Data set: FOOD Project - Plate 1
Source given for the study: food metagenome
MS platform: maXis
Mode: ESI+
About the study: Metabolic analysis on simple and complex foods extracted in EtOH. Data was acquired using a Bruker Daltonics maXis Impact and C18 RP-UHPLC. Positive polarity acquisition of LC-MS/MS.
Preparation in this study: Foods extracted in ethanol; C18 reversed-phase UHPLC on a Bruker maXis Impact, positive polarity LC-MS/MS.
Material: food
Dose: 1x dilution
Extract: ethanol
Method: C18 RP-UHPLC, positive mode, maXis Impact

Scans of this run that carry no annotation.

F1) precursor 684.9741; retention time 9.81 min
(85.1020,4), (117.0913,3), (133.0873,6), (163.0597,5), (184.0712,6), (250.2549,4), (289.1608,11), (316.2268,5), (316.7239,3), (333.1863,21), (377.2188,12), (399.2714,5), (447.2892,3), (521.2916,5), (563.3760,4), (621.4205,6), (679.4629,5), (684.9754,100)

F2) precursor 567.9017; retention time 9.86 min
(89.0605,9), (177.1113,6), (257.1926,6), (282.2784,12), (289.1640,9), (310.3123,15), (311.3170,6), (345.1897,7), (365.1096,8), (377.2095,7), (389.2506,5), (399.2722,5), (505.3338,5), (563.3789,12), (566.0402,9), (566.3802,5), (567.9012,100)

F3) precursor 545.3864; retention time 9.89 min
(89.0601,3), (133.0856,4), (175.1321,3), (177.1127,4), (257.2456,3), (365.1011,8), (389.2513,3), (447.2926,7), (469.3480,3), (505.3377,4), (506.3365,3), (545.3854,100)

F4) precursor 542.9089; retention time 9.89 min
(89.0598,22), (133.0868,25), (185.0326,16), (203.0568,21), (301.2770,16), (365.1045,100), (366.1108,27), (447.2978,17), (499.2797,19), (505.3327,47), (540.5371,24)

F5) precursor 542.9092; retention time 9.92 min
(89.0627,28), (185.0421,27), (359.2051,26), (365.1058,100), (366.1112,31)

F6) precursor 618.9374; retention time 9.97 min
(117.0898,4), (133.0854,4), (289.1626,11), (331.9506,3), (333.1890,23), (334.1900,6), (389.2183,7), (393.9696,8), (455.9915,5), (475.9939,9), (477.9892,15), (505.3313,3), (540.0052,39), (541.0106,6), (558.0179,16), (563.3766,6), (564.3844,5), (618.9373,100)

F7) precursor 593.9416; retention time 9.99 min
(85.1038,20), (89.0604,43), (117.0890,35), (133.0860,22), (177.1121,27), (203.0492,25), (257.1956,22), (257.2470,34), (289.1632,66), (345.1864,36), (365.1063,100), (366.1160,18), (389.2572,18), (563.3818,38), (564.3844,22), (591.3823,23), (591.4189,19), (592.4240,26)

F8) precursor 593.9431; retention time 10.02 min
(85.1009,30), (89.0601,60), (117.0893,28), (133.0835,29), (169.1985,32), (177.1125,54), (203.0531,33), (257.1935,58), (257.2479,65), (289.1610,100), (290.1682,46), (301.2738,38), (331.2079,33), (365.1047,83), (385.2556,48), (563.3757,63), (591.4286,30), (592.4271,35)

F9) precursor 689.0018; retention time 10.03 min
(89.0607,35), (133.0861,37), (177.1139,39), (184.0731,30), (213.2223,34), (289.1619,53), (294.2108,60), (294.7132,31), (301.2791,36), (333.1888,100), (377.2143,65), (419.2285,28), (421.2396,37), (477.2650,52), (547.4758,61), (621.4196,33), (679.4600,55), (687.4827,32)

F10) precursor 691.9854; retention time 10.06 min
(133.0879,6), (161.1175,5), (175.1329,4), (184.0764,11), (250.1841,6), (257.2453,5), (289.1606,8), (294.2094,5), (333.1858,19), (375.1919,5), (377.2165,12), (477.2665,6), (547.4762,8), (563.3761,5), (621.4230,5), (679.4667,8), (680.4555,5), (691.9821,100)

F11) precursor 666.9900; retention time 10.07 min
(89.0601,43), (117.0910,29), (133.0871,33), (257.2469,26), (272.1991,35), (272.7025,29), (289.1611,24), (333.1867,100), (334.1958,24), (375.1996,27), (377.2134,90), (378.2212,27), (433.2425,39), (561.3951,24), (621.4172,35), (663.4473,40), (663.7761,54), (664.4520,35)

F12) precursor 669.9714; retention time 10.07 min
(169.1967,3), (177.1134,3), (221.1408,3), (272.1973,8), (289.1617,10), (333.1872,24), (334.1891,4), (375.1949,8), (377.2159,24), (378.2211,5), (385.2604,3), (399.2782,3), (433.2437,6), (505.3368,3), (561.3954,3), (563.3702,5), (621.4167,8), (669.9698,100)

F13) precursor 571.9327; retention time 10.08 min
(85.1029,50), (89.0584,60), (117.0899,78), (169.1965,56), (175.1332,43), (257.2501,51), (365.1076,51), (563.3763,100)

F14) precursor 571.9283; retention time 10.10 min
(89.0586,52), (117.0901,62), (133.0856,84), (169.1960,92), (177.1107,69), (213.2224,67), (365.1035,70), (389.2477,50), (563.3759,100)

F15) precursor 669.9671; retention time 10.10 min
(133.0857,5), (177.1145,4), (272.1974,4), (289.1613,11), (331.1714,4), (333.1872,21), (334.1920,7), (365.1013,3), (375.1965,8), (377.2140,24), (378.2160,3), (433.2422,7), (621.4167,7), (667.4675,3), (669.9670,100)

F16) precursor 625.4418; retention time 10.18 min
(289.1594,2), (331.9498,1), (393.9693,3), (413.9800,1), (415.9726,1), (455.9897,3), (475.9888,2), (477.9896,5), (540.0048,13), (541.0118,2), (558.0192,4), (621.4169,2), (622.0298,100), (623.0319,22), (625.4406,16)

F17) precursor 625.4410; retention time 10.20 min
(257.1932,2), (289.1662,2), (331.9557,2), (393.9662,3), (413.9779,2), (415.9689,2), (455.9890,4), (475.9907,3), (477.9905,6), (478.9935,2), (540.0076,9), (541.0063,2), (558.0182,6), (621.4209,3), (621.9266,2), (622.0284,100), (623.0327,21), (625.4418,26)

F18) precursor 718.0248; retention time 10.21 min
(89.0603,44), (117.0936,28), (133.0892,35), (257.2490,51), (289.1614,44), (294.2118,100), (301.2750,34), (333.1877,89), (375.1901,28), (377.2116,80), (385.2585,27), (477.2665,34), (574.5007,39), (679.4747,32)

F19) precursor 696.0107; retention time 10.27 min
(89.0591,24), (117.0902,42), (133.0872,36), (175.1303,31), (257.2454,26), (272.1952,25), (289.1656,44), (301.2148,23), (301.2752,30), (333.1877,100), (375.2054,30), (377.2170,52), (433.2452,24), (447.2917,26), (621.4161,21), (679.4619,50)

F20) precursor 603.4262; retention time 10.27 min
(117.0924,5), (133.0851,6), (235.1797,6), (301.2754,5), (365.1064,7), (469.3505,4), (505.3305,5), (601.5270,4), (603.4268,100)

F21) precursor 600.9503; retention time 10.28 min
(85.0998,67), (89.0581,44), (117.0914,62), (257.2509,62), (301.2724,46), (331.2045,47), (351.2263,48), (365.1046,100), (563.3745,50)

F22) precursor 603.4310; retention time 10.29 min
(89.0563,4), (133.0876,5), (229.0099,3), (365.1030,6), (447.2835,4), (563.3748,5), (601.5292,8), (603.4261,100)

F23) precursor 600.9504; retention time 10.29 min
(133.0876,75), (235.1798,76), (301.2737,59), (365.1093,100), (389.2527,67)

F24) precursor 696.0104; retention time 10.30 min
(89.0610,42), (117.0888,53), (133.0865,30), (177.1147,44), (257.2502,30), (289.1578,42), (333.1824,46), (377.2179,100), (378.2177,61), (621.4177,34), (679.4522,40)

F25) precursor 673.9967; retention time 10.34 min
(89.0599,30), (117.0899,18), (133.0859,16), (169.1970,13), (177.1136,16), (257.2477,15), (279.2055,17), (289.1594,30), (301.2708,14), (333.1867,100), (334.1937,15), (399.2698,12), (505.3295,13), (621.4138,17)

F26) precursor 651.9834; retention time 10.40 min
(89.0580,69), (111.1201,40), (115.0768,40), (117.0908,100), (169.1932,66), (177.1114,41), (257.1948,49), (289.1642,68), (290.1590,40), (399.2771,52), (447.2935,70), (563.3705,39), (648.5005,48), (649.4393,42)

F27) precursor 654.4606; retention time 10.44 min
(133.0870,5), (257.1925,5), (289.1575,7), (333.1876,5), (377.2135,9), (654.4618,100)

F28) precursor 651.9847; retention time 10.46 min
(117.0921,100), (289.1587,98), (333.1914,86), (365.1030,54), (377.2158,71), (648.4852,51)

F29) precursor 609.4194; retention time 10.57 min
(117.0916,8), (365.1061,9), (389.2525,10), (447.2948,22), (503.3245,8), (563.3694,13), (609.4138,100)

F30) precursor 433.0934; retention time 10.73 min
(163.1144,4), (165.0911,15), (166.0941,12), (177.0903,5), (185.0422,22), (203.0527,48), (365.1063,100), (366.1056,18), (367.1225,5), (431.2920,4)
